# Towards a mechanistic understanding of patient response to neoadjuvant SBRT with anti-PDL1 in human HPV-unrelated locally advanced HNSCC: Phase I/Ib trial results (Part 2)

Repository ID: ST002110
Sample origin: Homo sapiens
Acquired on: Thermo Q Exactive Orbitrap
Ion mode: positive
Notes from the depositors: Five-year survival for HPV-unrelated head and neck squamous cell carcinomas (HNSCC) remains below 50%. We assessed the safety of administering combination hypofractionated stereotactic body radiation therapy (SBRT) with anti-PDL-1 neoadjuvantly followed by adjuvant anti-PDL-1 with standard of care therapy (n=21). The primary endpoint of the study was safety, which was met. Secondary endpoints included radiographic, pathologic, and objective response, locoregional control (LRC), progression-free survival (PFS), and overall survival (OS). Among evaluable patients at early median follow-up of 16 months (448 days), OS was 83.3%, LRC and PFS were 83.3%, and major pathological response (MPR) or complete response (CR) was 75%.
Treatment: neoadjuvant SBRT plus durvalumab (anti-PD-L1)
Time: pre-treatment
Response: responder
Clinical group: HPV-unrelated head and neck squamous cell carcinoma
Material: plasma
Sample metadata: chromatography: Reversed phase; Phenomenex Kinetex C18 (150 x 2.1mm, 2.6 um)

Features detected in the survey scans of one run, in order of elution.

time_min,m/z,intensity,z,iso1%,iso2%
3.80,300.640,1.9e5,-,-,-
3.80,108.523,1.8e5,-,-,-
3.80,117.015,1.8e5,-,-,-
3.80,193.999,1.7e5,-,-,-
3.80,301.641,1.7e5,-,-,-
3.80,544.338,1.6e5,-,-,-
3.80,141.951,1.5e5,-,-,-
3.80,117.024,1.3e5,-,-,-
3.80,190.489,1.3e5,-,-,-
3.80,302.141,1.3e5,-,-,-
3.80,138.541,1.2e5,-,-,-
3.81,137.037,2.9e5,-,-,-
3.81,104.008,2.8e5,-,-,-
3.81,318.657,2.1e5,-,-,-
3.81,161.995,2.0e5,-,-,-
3.81,114.516,1.5e5,-,-,-
3.81,422.263,1.3e5,-,-,-
3.81,224.987,4.5e5,-,-,-
3.81,129.536,3.6e5,-,-,-
3.81,131.035,3.1e5,-,-,-
3.81,167.986,3.0e5,-,-,-
3.81,151.950,2.7e5,-,-,-
3.81,131.023,2.6e5,-,-,-
3.81,152.047,2.3e5,-,-,-
3.81,114.558,2.2e5,-,-,-
3.81,86.559,1.9e5,-,-,-
3.81,329.879,1.8e5,-,-,-
3.81,150.988,1.8e5,-,-,-
3.81,108.525,1.8e5,-,-,-
3.81,125.963,1.4e5,-,-,-
3.81,244.997,1.4e5,-,-,-
3.81,141.921,1.2e5,-,-,-
3.81,189.489,1.1e5,-,-,-
3.82,108.067,4.7e5,-,-,-
3.82,481.981,4.1e5,1,45,87
3.82,82.065,3.9e5,-,-,-
3.82,118.028,3.7e5,-,-,-
3.82,121.958,3.3e5,-,-,-
3.82,326.880,2.9e5,-,-,-
3.82,131.022,2.4e5,-,-,-
3.82,146.989,2.2e5,-,-,-
3.82,406.748,2.2e5,-,-,-
3.82,184.073,2.0e5,-,-,-
3.82,70.991,1.9e5,-,-,-
3.82,134.032,1.7e5,-,-,-
3.82,87.509,1.6e5,-,-,-
3.82,125.954,1.5e5,-,-,-
3.82,314.158,1.5e5,-,-,-
3.82,239.117,1.3e5,-,-,-
3.82,478.329,1.2e5,-,-,-
3.82,311.660,4.4e5,-,-,-
3.82,124.087,4.2e5,-,-,-
3.82,240.099,4.2e5,-,-,-
3.82,92.503,4.0e5,-,-,-
3.82,193.977,3.9e5,-,-,-
3.82,145.980,3.7e5,-,-,-
3.82,344.014,3.1e5,-,-,-
3.82,400.764,3.0e5,2,80,-
3.82,407.756,2.9e5,-,-,-
3.82,196.993,2.7e5,-,-,-
3.82,339.907,2.3e5,-,-,-
3.82,230.005,2.3e5,-,-,-
3.82,302.019,2.3e5,-,-,-
3.82,187.984,2.0e5,-,-,-
3.82,123.955,1.9e5,-,-,-
3.82,92.006,1.8e5,-,-,-
3.82,105.963,1.7e5,-,-,-
3.82,151.996,1.3e5,-,-,-
3.82,179.991,1.2e5,-,-,-
3.82,316.927,1.2e5,-,-,-
3.83,151.005,2.1e5,-,-,-
3.83,159.989,2.0e5,-,-,-
3.83,331.876,1.6e5,-,-,-
3.83,94.005,1.6e5,-,-,-
3.83,206.008,1.5e5,-,-,-
3.83,315.929,1.3e5,-,-,-
3.83,488.961,1.4e5,-,-,-
3.84,290.139,1.9e5,-,-,-
3.84,142.967,1.9e5,-,-,-
3.84,96.515,1.8e5,-,-,-
3.84,224.992,1.6e5,-,-,-
3.84,92.006,1.6e5,-,-,-
3.84,108.961,1.5e5,-,-,-
3.84,176.492,1.3e5,-,-,-
3.84,112.516,3.7e5,-,-,-
3.84,81.045,3.5e5,-,-,-
3.84,184.013,3.3e5,-,-,-
3.84,138.541,2.0e5,-,-,-
3.84,95.060,1.6e5,-,-,-
3.84,445.968,1.2e5,-,-,-
3.85,81.520,3.6e5,-,-,-
3.86,184.023,1.2e5,-,-,-
3.87,333.913,4.7e5,-,-,-
3.87,288.640,2.0e5,-,-,-
3.87,195.978,1.1e5,-,-,-
3.87,73.532,1.1e5,-,-,-
3.87,520.957,9.4e4,-,-,-
3.87,209.024,8.0e4,-,-,-
3.87,117.028,4.8e5,-,-,-
3.87,212.986,4.6e5,-,-,-
3.87,171.959,3.8e5,-,-,-
3.87,489.958,3.5e5,-,-,-
3.87,173.030,2.6e5,-,-,-
3.87,325.937,2.3e5,-,-,-
3.87,528.006,1.6e5,-,-,-
3.87,332.910,1.3e5,-,-,-
3.87,314.854,1.3e5,-,-,-
3.87,85.067,1.2e5,-,-,-
3.88,178.949,4.4e5,-,-,-
3.88,134.928,2.3e5,-,-,-
3.88,153.139,1.6e5,-,-,-
3.88,315.852,1.5e5,-,-,-
3.88,194.096,1.3e5,-,-,-
3.88,305.017,1.3e5,-,-,-
3.88,316.851,1.2e5,-,-,-
3.88,100.956,4.4e5,-,-,-
3.88,323.883,3.3e5,-,-,-
3.88,184.018,3.3e5,-,-,-
3.88,324.883,3.1e5,-,-,-
3.88,166.999,2.6e5,-,-,-
3.88,286.906,2.1e5,-,-,-
3.88,325.881,1.9e5,-,-,-
3.88,184.010,1.5e5,-,-,-
3.88,193.006,1.4e5,-,-,-
3.88,148.986,1.0e5,-,-,-
3.88,406.747,9.1e4,-,-,-
3.89,203.971,3.0e5,-,-,-
3.89,72.937,2.5e5,-,-,-
3.89,114.519,2.5e5,-,-,-
3.89,202.010,2.0e5,-,-,-
3.89,315.929,1.7e5,-,-,-
3.89,335.909,1.5e5,-,-,-
3.89,194.985,8.0e4,-,-,-
3.90,125.964,1.8e5,-,-,-
3.90,243.002,3.2e5,-,-,-
3.90,310.857,2.1e5,-,-,-
3.90,244.997,1.7e5,-,-,-
3.90,176.958,1.4e5,-,-,-
3.90,151.996,1.4e5,-,-,-
3.90,342.014,8.2e4,-,-,-
3.90,297.861,7.9e4,-,-,-
3.91,244.000,3.1e5,-,-,-
3.91,241.001,3.1e5,-,-,-
3.91,311.855,2.8e5,-,-,-
3.91,313.854,1.7e5,-,-,-
3.91,102.066,1.4e5,-,-,-
3.91,232.005,1.2e5,-,-,-
3.91,150.128,9.8e4,-,-,-
3.91,200.991,8.0e4,-,-,-
3.92,96.961,3.5e5,-,-,-
3.92,159.986,3.0e5,-,-,-
3.92,125.964,1.7e5,-,-,-
3.92,319.889,1.6e5,-,-,-
3.92,67.996,1.3e5,-,-,-
3.92,108.517,9.9e4,-,-,-
3.92,517.958,9.3e4,-,-,-
3.92,101.011,8.8e4,-,-,-
3.93,79.498,4.6e5,-,-,-
3.93,90.005,2.5e5,-,-,-
3.93,280.915,2.4e5,-,-,-
3.93,241.883,2.3e5,-,-,-
3.93,169.006,1.5e5,-,-,-
3.93,187.981,1.2e5,-,-,-
3.93,293.999,1.1e5,-,-,-
3.93,254.915,1.1e5,-,-,-
3.93,129.951,9.1e4,-,-,-
3.94,114.518,1.7e5,-,-,-
3.94,96.961,3.7e5,-,-,-
3.94,159.986,2.4e5,-,-,-
3.94,112.956,1.1e5,-,-,-
3.94,107.517,1.1e5,-,-,-
3.94,120.525,7.2e4,-,-,-
3.94,117.965,6.1e4,-,-,-
3.95,308.857,3.6e5,-,-,-
3.95,126.955,3.1e5,-,-,-
3.95,89.002,1.3e5,-,-,-
3.95,115.516,1.3e5,-,-,-
3.95,125.956,1.0e5,-,-,-
3.95,341.924,9.0e4,-,-,-
3.95,157.006,4.3e5,-,-,-
3.95,336.909,2.9e5,-,-,-
3.95,197.037,2.1e5,-,-,-
3.95,285.893,1.0e5,-,-,-
3.95,105.954,7.0e4,-,-,-
3.96,183.985,4.2e5,-,-,-
3.96,96.961,3.6e5,-,-,-
3.96,312.854,1.5e5,-,-,-
3.96,442.970,1.3e5,-,-,-
3.96,130.035,1.1e5,-,-,-
3.96,175.492,3.0e5,-,-,-
3.96,175.511,1.4e5,-,-,-
3.97,72.937,4.8e5,-,-,-
3.97,222.016,4.6e5,-,-,-
3.97,195.020,4.5e5,-,-,-
3.97,179.014,4.5e5,-,-,-
3.97,90.007,4.5e5,-,-,-
3.97,125.529,4.4e5,-,-,-
3.97,70.492,4.4e5,-,-,-
3.97,142.984,4.2e5,-,-,-
3.97,322.882,3.3e5,-,-,-
3.97,161.494,3.2e5,-,-,-
3.97,247.943,3.1e5,-,-,-
3.97,168.484,3.0e5,-,-,-
3.97,129.959,2.9e5,-,-,-
3.97,193.504,2.8e5,-,-,-
3.97,133.927,2.3e5,-,-,-
3.97,121.023,2.2e5,-,-,-
3.97,327.918,1.9e5,-,-,-
3.97,214.982,1.6e5,-,-,-
3.97,92.006,1.5e5,-,-,-
3.97,277.859,1.4e5,-,-,-
3.97,178.026,1.4e5,-,-,-
3.97,169.983,1.2e5,-,-,-
3.97,87.509,1.0e5,-,-,-
3.97,114.960,8.2e4,-,-,-
3.97,348.014,7.7e4,-,-,-
3.97,107.019,7.6e4,-,-,-
3.97,99.969,6.8e4,-,-,-
3.97,153.998,2.8e5,-,-,-
3.97,147.984,9.6e4,-,-,-
3.97,195.024,8.0e4,-,-,-
3.98,127.967,3.2e5,-,-,-
3.98,105.520,1.5e5,-,-,-
3.98,167.982,1.5e5,-,-,-
3.98,204.010,9.1e4,-,-,-
3.98,193.006,7.9e4,-,-,-
3.98,119.025,3.6e5,-,-,-
3.98,329.918,3.2e5,-,-,-
3.98,139.963,3.0e5,-,-,-
3.98,313.928,2.7e5,-,-,-
3.98,289.888,2.2e5,-,-,-
3.98,193.989,2.1e5,-,-,-
3.98,169.002,1.7e5,-,-,-
3.98,242.022,1.5e5,-,-,-
3.98,287.979,1.1e5,-,-,-
3.98,317.889,8.5e4,-,-,-
3.99,119.523,1.9e5,-,-,-
3.99,487.962,1.3e5,-,-,-
3.99,100.932,9.7e4,-,-,-
3.99,101.011,9.2e4,-,-,-
3.99,359.818,7.8e4,-,-,-
4.00,326.919,2.5e5,-,-,-
4.00,119.957,1.7e5,-,-,-
4.00,89.060,7.6e4,-,-,-
4.00,316.891,2.2e5,-,-,-
4.00,109.989,1.2e5,-,-,-
4.00,311.970,9.5e4,-,-,-
4.01,114.967,4.0e5,-,-,-
4.01,72.937,3.8e5,-,-,-
4.01,102.509,3.5e5,-,-,-
4.01,202.509,1.4e5,-,-,-
4.01,96.515,1.2e5,-,-,-
4.01,134.972,9.2e4,-,-,-
4.01,89.009,4.7e5,-,-,-
4.01,290.886,4.5e5,-,-,-
4.01,125.972,3.7e5,-,-,-
4.01,165.994,1.4e5,-,-,-
4.01,87.004,1.2e5,-,-,-
4.01,520.339,1.1e5,-,-,-
4.01,315.929,1.0e5,-,-,-
4.01,95.973,1.0e5,-,-,-
4.01,488.961,8.8e4,-,-,-
4.01,244.997,7.3e4,-,-,-
4.02,73.532,1.3e5,-,-,-
4.02,89.002,1.1e5,-,-,-
4.02,113.007,1.0e5,-,-,-
4.02,102.066,9.8e4,-,-,-
4.02,339.908,8.8e4,-,-,-
4.02,173.956,2.7e5,-,-,-
4.02,147.970,2.2e5,-,-,-
4.02,170.985,1.4e5,-,-,-
4.02,303.918,7.8e4,-,-,-
4.02,120.015,7.2e4,-,-,-
4.03,304.891,3.9e5,-,-,-
4.03,197.001,3.5e5,-,-,-
4.03,294.862,3.1e5,-,-,-
4.03,166.004,2.9e5,-,-,-
4.03,135.992,2.8e5,-,-,-
4.03,299.912,2.7e5,-,-,-
4.03,140.962,2.4e5,-,-,-
4.03,125.964,2.2e5,-,-,-
4.03,142.962,1.9e5,-,-,-
4.03,204.025,1.6e5,-,-,-
4.03,326.936,1.6e5,-,-,-
4.03,199.001,1.4e5,-,-,-
4.03,295.896,1.4e5,-,-,-
4.03,98.984,1.2e5,-,-,-
4.03,341.923,9.3e4,-,-,-
4.03,291.884,8.2e4,-,-,-
4.03,72.937,2.7e5,-,-,-
4.03,145.035,2.4e5,-,-,-
4.03,188.512,1.1e5,-,-,-
4.03,280.931,7.4e4,-,-,-
4.04,201.991,2.1e5,-,-,-
4.04,210.009,7.2e4,-,-,-
4.04,332.911,2.5e5,-,-,-
4.04,234.956,2.1e5,-,-,-
4.04,113.518,1.8e5,-,-,-
4.04,296.861,9.5e4,-,-,-
4.04,316.927,8.2e4,-,-,-
4.05,267.901,1.3e5,-,-,-
4.05,212.011,1.2e5,-,-,-
4.05,184.961,1.0e5,-,-,-
4.05,276.896,1.7e5,-,-,-
4.05,124.978,8.9e4,-,-,-
4.05,175.999,5.3e4,-,-,-
4.06,210.024,3.4e5,-,-,-
4.06,188.998,1.5e5,-,-,-
4.06,84.057,4.1e5,-,-,-
4.06,138.991,1.3e5,-,-,-
4.06,305.017,1.1e5,-,-,-
4.06,181.993,1.0e5,-,-,-
4.06,122.096,7.0e4,-,-,-
4.06,528.006,6.8e4,-,-,-
4.06,290.912,6.6e4,-,-,-
4.06,299.858,6.5e4,-,-,-
4.07,120.025,1.7e5,-,-,-
4.07,240.039,4.5e4,-,-,-
4.08,252.070,4.6e5,-,-,-
4.08,241.998,1.0e5,-,-,-
4.08,136.022,6.8e4,-,-,-
4.08,95.044,1.1e5,-,-,-
4.08,308.887,8.1e4,-,-,-
4.08,95.060,6.7e4,-,-,-
4.08,250.075,5.8e4,-,-,-
4.08,338.907,5.5e4,-,-,-
4.09,112.522,1.4e5,-,-,-
4.09,158.154,7.0e4,-,-,-
4.09,198.007,8.4e4,-,-,-
4.09,203.971,7.7e4,-,-,-
4.09,176.991,6.0e4,-,-,-
4.10,172.990,6.7e4,-,-,-
4.10,117.965,6.0e4,-,-,-
4.10,86.096,7.5e4,-,-,-
4.10,159.965,6.7e4,-,-,-
4.10,258.886,5.6e4,-,-,-
4.11,224.076,2.7e5,-,-,-
4.11,170.981,8.4e4,-,-,-
4.11,121.971,6.8e4,-,-,-
4.11,108.523,6.6e4,-,-,-
4.11,180.034,5.6e4,-,-,-
4.11,117.935,5.5e4,-,-,-
4.11,94.547,5.2e4,-,-,-
4.11,210.009,5.0e4,-,-,-
4.11,197.992,2.6e5,-,-,-
4.11,120.025,1.6e5,-,-,-
4.11,183.985,1.5e5,-,-,-
4.11,189.997,1.2e5,-,-,-
4.11,99.531,6.1e4,-,-,-
4.11,105.963,6.0e4,-,-,-
4.11,169.983,5.7e4,-,-,-
4.11,181.996,5.1e4,-,-,-
4.12,138.480,2.6e5,-,-,-
4.12,189.980,8.6e4,-,-,-
4.12,251.928,6.8e4,-,-,-
4.12,209.946,5.3e4,-,-,-
4.13,162.002,1.4e5,-,-,-
4.13,163.998,9.8e4,-,-,-
4.13,96.515,6.2e4,-,-,-
4.14,303.883,9.1e4,-,-,-
4.14,230.982,7.2e4,-,-,-
4.14,251.074,3.8e4,-,-,-
4.14,205.045,1.2e5,-,-,-
4.14,316.927,7.4e4,-,-,-
4.14,125.071,5.1e4,-,-,-
4.14,302.896,5.0e4,-,-,-
4.15,114.518,5.0e4,-,-,-
4.16,192.990,9.9e4,-,-,-
4.16,170.981,6.7e4,-,-,-
4.16,244.997,6.3e4,-,-,-
4.16,159.006,6.2e4,-,-,-
4.16,159.962,5.9e4,-,-,-
4.16,189.959,2.6e5,-,-,-
4.16,214.003,2.2e5,-,-,-
4.16,306.891,2.0e5,-,-,-
4.16,90.008,2.0e5,-,-,-
4.16,185.115,1.5e5,-,-,-
4.16,156.981,1.5e5,-,-,-
4.16,164.995,1.1e5,-,-,-
4.16,305.919,1.1e5,-,-,-
4.16,191.993,9.2e4,-,-,-
4.16,217.998,9.0e4,-,-,-
4.16,191.956,8.2e4,-,-,-
4.16,88.503,7.8e4,-,-,-
4.16,298.859,7.5e4,-,-,-
4.16,149.966,7.0e4,-,-,-
4.16,205.008,6.3e4,-,-,-
4.16,141.091,5.7e4,-,-,-
4.16,238.004,5.6e4,-,-,-
4.16,252.936,5.5e4,-,-,-
4.16,278.936,5.4e4,-,-,-
4.16,243.002,5.2e4,-,-,-
4.16,224.039,5.0e4,-,-,-
4.16,99.044,4.9e4,-,-,-
4.16,298.942,4.6e4,-,-,-
4.16,275.938,4.5e4,-,-,-
4.17,307.889,2.4e5,-,-,-
4.17,161.003,1.6e5,-,-,-
4.17,297.861,1.5e5,-,-,-
4.17,315.852,4.7e4,-,-,-
